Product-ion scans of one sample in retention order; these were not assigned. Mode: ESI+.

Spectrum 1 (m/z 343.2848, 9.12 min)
(66.9128 5)
(73.0905 5)
(109.0998 8)
(113.0602 5)
(113.8414 7)
(121.0983 8)
(125.0019 6)
(135.1132 7)
(137.1261 8)
(166.0618 6)
(169.1214 5)
(183.7990 5)
(184.0721 100)
(185.0735 9)
(186.0696 7)
(187.1666 5)
(201.1259 9)
(203.1805 5)
(240.2277 15)
(250.2433 6)
(256.1038 5)
(256.2697 5)
(263.7371 5)
(264.2658 79)
(265.2686 16)
(266.2724 7)
(270.2785 5)
(271.1517 5)
(282.2443 7)
(296.2423 8)
(300.0521 7)
(305.2460 5)
(307.2601 7)
(325.3048 7)
(341.1825 6)
(341.3404 7)

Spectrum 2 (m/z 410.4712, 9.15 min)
(109.0637 13)
(113.0602 10)
(123.1156 11)
(124.9963 12)
(131.0001 6)
(131.0706 14)
(137.1307 12)
(181.1274 16)
(184.0717 12)
(185.0703 13)
(195.1746 8)
(209.0676 10)
(215.0448 9)
(237.1497 9)
(242.2795 11)
(251.0394 6)
(255.1503 11)
(255.2265 11)
(264.2655 42)
(265.1592 8)
(265.2643 6)
(266.1182 13)
(267.1796 14)
(293.1472 8)
(298.0826 12)
(299.2158 7)
(301.2548 15)
(303.2661 7)
(307.1067 7)
(326.4062 16)
(328.3159 8)
(354.2176 9)
(377.3285 10)
(400.6682 11)
(410.4700 100)

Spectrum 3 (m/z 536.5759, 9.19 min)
(46.9504 10)
(97.0256 11)
(97.1039 13)
(98.0345 12)
(103.0383 8)
(116.0695 9)
(126.0507 8)
(138.0522 25)
(143.1138 8)
(165.1614 9)
(168.0647 14)
(173.0785 8)
(184.0808 15)
(186.0737 9)
(239.2358 9)
(240.2546 10)
(252.2566 9)
(253.2710 9)
(255.2869 17)
(264.2676 46)
(265.2685 24)
(268.3018 13)
(275.2619 8)
(279.2335 9)
(280.1544 9)
(282.3245 9)
(284.2916 10)
(285.3148 9)
(303.1900 12)
(361.1536 7)
(407.2081 7)
(445.3663 11)
(492.5597 8)
(520.4951 7)
(523.5197 7)
(536.5742 100)

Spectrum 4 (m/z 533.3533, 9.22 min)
(91.0550 13)
(125.0896 14)
(126.0589 43)
(138.0549 51)
(139.0571 36)
(144.0668 19)
(165.1103 14)
(168.0616 21)
(169.0658 14)
(186.0759 37)
(186.1183 17)
(195.0941 13)
(204.0827 100)
(205.1886 16)
(222.7941 20)
(234.1563 16)
(239.1220 15)
(264.1436 24)
(264.2678 82)
(282.2818 16)
(311.1923 13)
(339.2905 14)
(359.2032 18)
(364.3981 13)
(444.3390 18)
(451.2837 13)
(502.4927 51)
(503.5119 14)
(520.5060 19)
(520.5856 15)
(521.4993 29)
(531.1287 14)
(531.3394 15)
(531.3715 13)
(531.4356 29)
(533.3528 14)

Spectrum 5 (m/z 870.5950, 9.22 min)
(115.0769 9)
(184.0715 100)
(241.1396 11)
(331.1964 8)
(361.2668 10)
(381.1918 12)
(389.3304 10)
(409.2965 7)
(413.2834 10)
(502.2950 10)
(541.2639 10)
(542.5457 7)
(549.3218 10)
(577.5109 7)
(627.3569 7)
(666.4924 15)
(680.4995 10)
(682.6946 10)
(685.6218 11)
(703.5851 9)
(704.5714 7)
(725.5687 9)
(726.5574 6)
(728.5681 10)
(768.6083 9)
(795.6014 13)
(802.5407 6)
(806.5776 11)
(810.6190 6)
(811.5131 14)
(811.6833 9)
(866.6313 7)
(867.4331 8)
(868.3935 10)
(868.6805 7)
(870.5888 11)

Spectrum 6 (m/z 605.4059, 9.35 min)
(124.0846 30)
(125.1208 12)
(126.0898 15)
(135.1086 15)
(146.9822 19)
(156.1727 12)
(177.0549 17)
(179.0761 20)
(205.0833 13)
(207.0615 24)
(207.1379 17)
(225.0740 47)
(225.1024 13)
(264.2731 15)
(269.1065 13)
(281.2300 23)
(283.2671 12)
(288.1691 14)
(289.2026 13)
(295.2065 14)
(299.1540 15)
(309.2877 13)
(322.1539 13)
(325.1685 15)
(358.1868 14)
(367.1315 15)
(411.2775 13)
(429.2182 12)
(450.3257 17)
(493.2828 15)
(516.8960 14)
(526.0195 13)
(544.8168 16)
(545.3814 28)
(603.6526 13)
(605.4034 100)

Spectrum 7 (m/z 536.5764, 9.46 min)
(108.0571 13)
(140.0697 9)
(144.1809 11)
(177.0892 12)
(185.0729 8)
(201.1539 7)
(224.2471 10)
(239.1588 12)
(249.1061 10)
(252.2563 11)
(254.2881 12)
(258.2712 9)
(264.2729 13)
(268.2559 10)
(282.3008 9)
(283.3137 8)
(284.2878 11)
(296.3241 10)
(318.1099 10)
(333.1670 13)
(363.1657 10)
(382.3956 9)
(429.2755 7)
(432.2169 8)
(444.1251 11)
(465.2572 8)
(478.9305 8)
(481.3391 7)
(492.5504 7)
(493.5524 8)
(517.5466 10)
(520.3994 7)
(523.5511 8)
(534.2158 12)
(535.0155 11)
(536.5745 100)

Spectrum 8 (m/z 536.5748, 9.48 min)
(70.9550 8)
(133.0852 8)
(134.0707 7)
(151.1413 6)
(165.0896 6)
(171.1069 8)
(187.1445 9)
(188.1001 8)
(190.1640 6)
(193.0806 6)
(252.2688 9)
(254.2827 8)
(254.3013 11)
(264.2596 8)
(265.2786 7)
(270.3074 7)
(271.2494 6)
(280.8996 7)
(286.3091 7)
(303.3035 7)
(303.3349 7)
(307.1376 7)
(311.2935 8)
(313.1586 10)
(337.2537 8)
(338.3277 7)
(377.1156 9)
(379.3191 6)
(391.2422 8)
(396.4255 6)
(410.4347 7)
(436.4503 6)
(440.4543 8)
(474.3301 7)
(493.5431 7)
(536.5737 100)

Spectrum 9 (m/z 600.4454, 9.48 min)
(87.9207 11)
(123.1121 12)
(124.0866 9)
(133.0673 12)
(149.0228 10)
(151.0754 9)
(151.1487 8)
(152.0419 7)
(154.1644 9)
(161.0561 17)
(161.1295 7)
(165.0564 10)
(172.8508 9)
(179.0737 9)
(189.0528 7)
(197.0840 8)
(207.0610 33)
(207.1004 8)
(208.0712 19)
(225.0732 100)
(226.0778 31)
(227.0779 10)
(247.1333 10)
(253.1346 8)
(256.1860 8)
(263.1348 10)
(264.1191 19)
(281.1371 7)
(299.1381 7)
(299.2016 9)
(311.2903 6)
(312.2903 8)
(313.1023 11)
(319.1812 6)
(449.9243 8)
(499.3716 8)

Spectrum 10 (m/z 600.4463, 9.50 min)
(82.9537 10)
(104.1083 11)
(151.0731 9)
(175.0741 10)
(179.0701 9)
(189.0502 11)
(189.0858 9)
(189.1568 10)
(195.0968 9)
(197.0814 10)
(199.1265 12)
(207.0625 41)
(208.0680 8)
(218.1191 8)
(225.0728 100)
(226.0803 14)
(227.0688 8)
(236.1252 10)
(263.1239 10)
(264.1227 10)
(265.1235 9)
(281.1323 13)
(282.1321 11)
(285.2039 8)
(299.1475 22)
(311.2934 16)
(339.3343 8)
(352.0696 9)
(355.2095 9)
(399.1933 9)
(438.4297 13)
(503.3288 13)
(541.3885 8)
(558.5707 9)
(597.4949 8)
(598.4427 8)

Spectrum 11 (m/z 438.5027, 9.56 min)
(107.0902 9)
(113.0981 8)
(124.9984 8)
(128.9243 9)
(135.0761 7)
(151.1438 7)
(167.1366 7)
(185.0134 6)
(186.2186 7)
(189.1102 7)
(205.1912 8)
(208.1057 7)
(222.1830 8)
(242.2920 12)
(243.2769 10)
(276.1625 6)
(283.1295 8)
(360.9567 4)
(366.1186 7)
(377.3860 6)
(382.3449 4)
(395.2274 7)
(434.3352 5)
(438.5006 100)

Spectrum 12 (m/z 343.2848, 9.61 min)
(47.9250 4)
(102.0942 6)
(104.1073 5)
(111.1137 5)
(123.1366 7)
(124.9997 10)
(129.1005 4)
(133.1083 7)
(137.1330 5)
(140.9203 6)
(153.0979 5)
(177.1554 6)
(180.1789 6)
(184.0718 100)
(184.1063 6)
(185.0760 5)
(186.0764 5)
(215.1467 4)
(222.2188 5)
(223.0849 6)
(226.2519 4)
(240.2312 8)
(256.2602 13)
(264.2654 66)
(265.2678 14)
(281.2399 4)
(282.2742 4)
(298.2607 6)
(299.2983 4)
(300.1414 5)
(302.1317 5)
(307.2603 7)
(325.3046 4)
(341.2229 4)
(341.2594 5)
(341.3560 5)

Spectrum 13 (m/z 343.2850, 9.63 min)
(105.1146 4)
(109.1024 4)
(119.1051 4)
(121.1048 5)
(125.0038 11)
(137.1353 4)
(156.1354 3)
(159.1702 3)
(162.1101 4)
(165.0821 3)
(166.0643 4)
(167.0750 4)
(176.1884 3)
(179.9735 3)
(183.1311 3)
(183.9120 3)
(184.0716 100)
(189.1131 3)
(198.2495 4)
(205.0888 3)
(222.1891 3)
(229.1553 3)
(236.2291 3)
(240.2298 3)
(256.2627 7)
(257.2707 3)
(264.2278 4)
(264.2657 42)
(265.2673 14)
(265.3016 3)
(266.2730 4)
(284.1441 3)
(285.1401 3)
(302.1593 3)
(326.2302 3)
(341.3478 3)

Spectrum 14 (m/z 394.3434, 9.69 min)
(85.9453 9)
(97.1017 13)
(98.0048 13)
(112.1067 19)
(134.0914 10)
(139.0833 10)
(152.1473 8)
(184.0682 9)
(193.0833 12)
(258.0250 11)
(261.2278 7)
(264.2662 15)
(276.1888 12)
(279.1865 9)
(308.2289 7)
(321.1693 13)
(323.2638 11)
(335.2016 9)
(338.2107 10)
(356.1538 10)
(361.2020 10)
(379.6985 12)
(394.3455 100)

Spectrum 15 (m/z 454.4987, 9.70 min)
(69.9491 10)
(110.9397 8)
(123.0857 8)
(123.1210 8)
(125.0806 10)
(141.1302 9)
(151.1487 8)
(156.2023 8)
(163.1111 9)
(198.2129 6)
(220.2111 6)
(226.2494 19)
(227.2633 8)
(230.2419 7)
(237.1126 7)
(254.2871 10)
(255.2814 7)
(256.3038 8)
(258.2817 16)
(258.3058 8)
(259.2782 9)
(279.1168 8)
(283.1629 6)
(283.3034 8)
(295.1514 9)
(353.0993 9)
(366.3695 7)
(373.3844 8)
(389.3807 11)
(411.7486 7)
(415.3462 9)
(434.9690 9)
(436.4827 10)
(437.5057 8)
(452.2505 7)
(454.4966 100)

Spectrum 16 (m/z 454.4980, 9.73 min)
(114.0917 5)
(124.0447 9)
(137.1284 10)
(143.9114 11)
(159.1225 13)
(166.1335 9)
(171.1695 7)
(197.0061 6)
(198.2198 14)
(202.2126 9)
(226.2490 22)
(227.2618 9)
(230.2429 6)
(231.2492 8)
(254.2838 22)
(255.2836 15)
(258.2811 6)
(275.2683 6)
(277.2870 5)
(281.8503 8)
(282.3056 8)
(283.3205 7)
(286.2993 10)
(293.1336 6)
(338.1637 8)
(375.3271 8)
(385.2698 5)
(390.7632 7)
(405.2969 4)
(409.9964 7)
(433.4909 7)
(436.4828 32)
(436.7374 5)
(437.4855 9)
(452.5175 4)
(454.4949 100)

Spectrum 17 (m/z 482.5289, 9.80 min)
(103.0746 5)
(133.0831 4)
(133.1106 5)
(135.1057 5)
(156.1727 5)
(166.0976 5)
(193.1555 5)
(200.1939 4)
(214.2643 5)
(226.2510 7)
(228.2348 5)
(231.0973 4)
(240.2329 4)
(254.2808 21)
(256.2602 9)
(257.2632 6)
(258.2779 11)
(259.2850 4)
(259.9191 5)
(265.1042 5)
(283.3172 9)
(285.2981 5)
(296.3448 5)
(313.2786 5)
(314.2716 5)
(331.3484 6)
(351.1752 9)
(354.3747 4)
(377.3787 4)
(396.3945 4)
(411.1646 5)
(426.2787 4)
(464.5173 19)
(465.5199 11)
(480.5137 100)
(482.5286 85)

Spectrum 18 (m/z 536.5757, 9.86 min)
(95.0872 4)
(109.1031 3)
(111.1178 4)
(115.0555 3)
(125.1518 5)
(137.1307 3)
(141.0949 4)
(149.1346 3)
(172.0496 3)
(183.1123 4)
(209.0762 3)
(235.0909 5)
(243.2026 3)
(254.2836 8)
(273.1485 3)
(282.3188 8)
(299.3071 3)
(301.1374 3)
(329.3214 3)
(351.3575 3)
(363.2979 5)
(399.1535 4)
(403.2784 3)
(428.0697 3)
(433.8674 4)
(443.2835 3)
(452.2256 3)
(466.8879 4)
(478.3957 3)
(488.4080 3)
(492.5499 5)
(493.1153 3)
(526.8401 3)
(534.3773 4)
(534.4135 3)
(536.5746 100)

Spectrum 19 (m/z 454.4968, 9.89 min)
(105.0720 8)
(109.0991 7)
(113.0983 9)
(119.0922 10)
(120.0616 7)
(147.1082 7)
(157.0830 7)
(179.1693 7)
(187.0361 11)
(197.1207 7)
(198.2228 15)
(203.2146 7)
(209.2604 10)
(214.2441 8)
(226.2535 19)
(230.2503 8)
(240.2793 7)
(251.2317 9)
(253.2426 7)
(254.2774 40)
(255.2800 13)
(271.1551 7)
(282.3120 9)
(283.3274 9)
(286.3198 7)
(288.7061 7)
(299.2195 7)
(334.9513 7)
(383.1778 8)
(387.2664 9)
(427.9674 9)
(436.4844 11)
(437.4901 23)
(451.3474 7)
(452.5179 44)
(454.4974 100)

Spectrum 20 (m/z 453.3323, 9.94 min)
(49.0458 7)
(99.0466 9)
(108.0944 9)
(115.0747 7)
(124.1200 6)
(137.1400 7)
(151.1220 9)
(153.1239 7)
(156.1727 7)
(165.0949 6)
(166.1155 7)
(187.0350 100)
(188.0394 11)
(198.2201 9)
(205.0450 11)
(212.2382 10)
(226.2498 19)
(230.2449 21)
(231.2529 8)
(237.1374 7)
(242.2861 7)
(243.2957 6)
(254.2839 22)
(254.3191 8)
(258.2794 21)
(268.2984 9)
(282.3098 8)
(283.3156 7)
(309.1339 8)
(310.3423 7)
(361.2441 7)
(375.2578 8)
(381.7702 8)
(395.2318 7)
(436.4797 20)
(437.4944 12)

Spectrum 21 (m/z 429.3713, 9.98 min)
(98.1111 15)
(107.0861 19)
(109.0978 11)
(123.0769 16)
(133.1151 11)
(135.0770 18)
(137.1073 11)
(139.0815 15)
(142.9448 15)
(146.1038 12)
(149.1394 15)
(159.0823 11)
(163.1107 20)
(163.1428 16)
(164.1206 18)
(164.9773 12)
(165.0565 22)
(165.0912 100)
(165.1689 13)
(166.0960 17)
(167.0721 28)
(168.0733 25)
(176.1213 18)
(177.0924 15)
(179.0652 11)
(181.0871 15)
(186.0938 11)
(191.0340 14)
(191.1040 37)
(192.0987 12)
(205.1192 12)
(215.1378 13)
(219.1517 13)
(223.0981 13)
(289.2057 11)
(387.2854 11)

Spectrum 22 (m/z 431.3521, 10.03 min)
(93.0649 16)
(121.0588 14)
(121.0988 13)
(123.0747 15)
(123.1228 19)
(137.0595 34)
(139.0412 15)
(149.0593 13)
(149.0933 34)
(151.0749 52)
(161.0573 33)
(164.1715 15)
(165.0523 27)
(165.0891 100)
(166.0940 20)
(167.0702 84)
(168.0712 42)
(173.0940 13)
(175.1104 16)
(177.0853 13)
(179.0692 17)
(179.1058 19)
(191.1058 27)
(193.0869 18)
(193.1184 24)
(195.1328 15)
(199.1180 14)
(203.1031 22)
(206.9032 14)
(207.0959 26)
(217.1217 13)
(219.1348 24)
(221.1153 15)
(244.0744 16)
(303.2208 15)
(318.1594 15)

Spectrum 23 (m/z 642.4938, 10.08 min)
(123.1166 12)
(153.0559 18)
(159.0096 17)
(165.1381 11)
(172.0208 14)
(181.0456 73)
(182.0499 12)
(184.1734 11)
(193.0522 14)
(196.0627 13)
(197.0812 13)
(205.1000 14)
(207.0658 14)
(209.0799 16)
(210.0815 13)
(211.0621 14)
(213.0746 54)
(214.0869 11)
(223.2038 12)
(231.0871 12)
(235.0606 47)
(235.2340 12)
(246.0939 13)
(251.1020 11)
(252.8342 13)
(253.0687 100)
(264.2654 11)
(280.2704 15)
(281.1329 12)
(309.1274 25)
(326.1473 11)
(327.1388 23)
(389.2671 13)
(455.3205 15)
(456.2286 11)
(583.3971 14)

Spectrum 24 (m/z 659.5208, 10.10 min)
(113.0601 7)
(126.1076 8)
(151.1122 10)
(165.9541 7)
(171.1175 9)
(184.0754 7)
(211.2045 7)
(215.0854 6)
(231.1546 7)
(264.2794 7)
(305.1277 8)
(319.2596 8)
(353.2641 6)
(355.2809 26)
(366.1949 7)
(377.2659 8)
(378.2684 11)
(381.3080 7)
(382.2907 6)
(383.2980 6)
(391.2959 7)
(403.6976 7)
(405.2948 9)
(406.2737 8)
(410.2016 6)
(411.3336 6)
(431.3127 7)
(432.3410 6)
(490.3384 7)
(506.3926 7)
(543.4301 7)
(549.4844 18)
(551.5161 7)
(656.6169 10)
(657.5386 8)
(659.5226 100)

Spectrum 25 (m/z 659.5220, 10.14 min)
(98.9873 7)
(105.0719 8)
(124.0879 8)
(147.1245 7)
(151.0756 7)
(157.1205 8)
(179.0684 13)
(184.0677 15)
(197.0814 7)
(207.0664 12)
(225.0733 39)
(226.0768 7)
(227.1049 7)
(243.0845 10)
(251.0803 8)
(263.7725 10)
(293.1405 7)
(351.2162 6)
(355.2947 7)
(356.2827 7)
(377.2645 16)
(380.2494 7)
(381.3033 9)
(381.3665 6)
(409.3322 11)
(431.3173 9)
(549.3334 13)
(549.4908 13)
(550.3426 7)
(550.4850 7)
(570.5483 7)
(571.4717 13)
(601.4365 11)
(609.0268 6)
(656.4881 13)
(659.5229 100)

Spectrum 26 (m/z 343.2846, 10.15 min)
(99.0111 13)
(109.0991 14)
(111.1189 13)
(113.1321 17)
(125.0004 15)
(137.0913 12)
(181.1249 12)
(184.0707 100)
(184.1024 11)
(185.0764 11)
(191.1718 11)
(193.1225 17)
(197.1151 10)
(209.0707 21)
(231.1731 16)
(235.0608 11)
(237.2234 11)
(240.2362 10)
(243.0821 9)
(246.1755 16)
(256.2694 9)
(263.2242 10)
(264.2664 49)
(265.2700 10)
(266.2785 15)
(268.2921 13)
(281.1402 9)
(284.3053 12)
(299.1355 17)
(307.2524 11)
(307.2881 10)
(309.2285 11)
(323.2146 10)
(325.1293 10)
(341.1611 11)
(341.2573 28)

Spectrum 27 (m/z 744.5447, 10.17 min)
(132.1013 5)
(146.9798 3)
(162.9491 3)
(164.0086 10)
(183.9042 3)
(184.0715 100)
(185.0732 9)
(223.0930 3)
(251.0896 18)
(251.1195 3)
(269.1016 27)
(301.2723 3)
(308.1476 4)
(311.1101 3)
(381.2256 4)
(382.2408 3)
(385.2746 6)
(402.1820 3)
(443.2674 3)
(487.3462 3)
(510.9123 3)
(522.5881 3)
(560.4792 5)
(575.6309 3)
(601.5191 6)
(602.5150 3)
(603.5368 9)
(604.5361 6)
(667.4928 4)
(682.4505 3)
(684.5320 3)
(703.4723 6)
(705.4822 3)
(741.5562 4)
(742.5244 9)
(744.5429 19)

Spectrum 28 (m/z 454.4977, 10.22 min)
(109.1013 4)
(115.0558 4)
(121.0635 4)
(125.1299 3)
(137.1287 3)
(189.0507 3)
(193.0758 4)
(198.2203 5)
(202.2187 4)
(212.2389 3)
(220.9972 4)
(226.2528 15)
(227.2560 7)
(230.2450 13)
(240.2665 5)
(254.2822 17)
(255.2817 3)
(258.2789 9)
(277.3075 4)
(282.3153 6)
(286.3087 7)
(291.1535 4)
(324.3585 5)
(335.2101 3)
(349.7506 4)
(357.3446 4)
(403.3073 3)
(405.3858 4)
(433.7153 4)
(436.4820 7)
(437.4859 8)
(437.5238 5)
(442.7951 3)
(452.2309 4)
(452.5171 56)
(454.4977 100)

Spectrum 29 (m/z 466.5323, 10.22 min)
(95.0913 8)
(104.9730 14)
(107.0864 11)
(134.0113 7)
(137.0589 8)
(139.0346 11)
(157.1682 12)
(158.0640 11)
(167.1011 10)
(177.1690 12)
(184.0877 11)
(199.1550 9)
(207.1697 11)
(212.1488 10)
(222.9814 8)
(227.0394 11)
(237.1104 8)
(239.9039 11)
(244.2646 9)
(267.1541 8)
(269.1364 21)
(273.1721 9)
(279.1509 7)
(280.1548 8)
(281.1272 8)
(284.1481 8)
(292.2228 7)
(361.2373 11)
(366.1920 9)
(379.2352 11)
(387.3295 7)
(405.3037 8)
(452.3620 8)
(453.2333 8)
(464.5126 8)
(466.5318 100)

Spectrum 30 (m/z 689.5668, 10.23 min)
(97.1040 7)
(104.1045 6)
(113.0076 6)
(131.0709 7)
(133.0882 8)
(138.0987 5)
(144.0739 7)
(152.1086 7)
(184.0724 100)
(208.1465 8)
(214.2472 6)
(221.9082 5)
(231.1371 7)
(239.2402 7)
(240.1225 6)
(310.3099 6)
(311.2770 7)
(337.2657 6)
(339.3314 5)
(340.2863 8)
(405.3059 6)
(406.2988 7)
(431.3011 5)
(437.2287 6)
(458.2831 7)
(495.4233 7)
(549.4788 10)
(549.6212 5)
(550.5011 6)
(551.4914 7)
(552.5002 5)
(608.6306 6)
(633.5270 9)
(686.4500 5)
(687.5233 7)
(687.6285 6)

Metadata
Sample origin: Homo sapiens
Mass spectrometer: maXis
Preparation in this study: Sputum metabolites extracted with ethyl acetate and methanol; LC-MS/MS on a maXis qTOF; molecular networking in GNPS.
Material: sputum
Clinical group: cystic fibrosis
Project: Rapid Response CF94
Keywords: Cystic Fibrosis
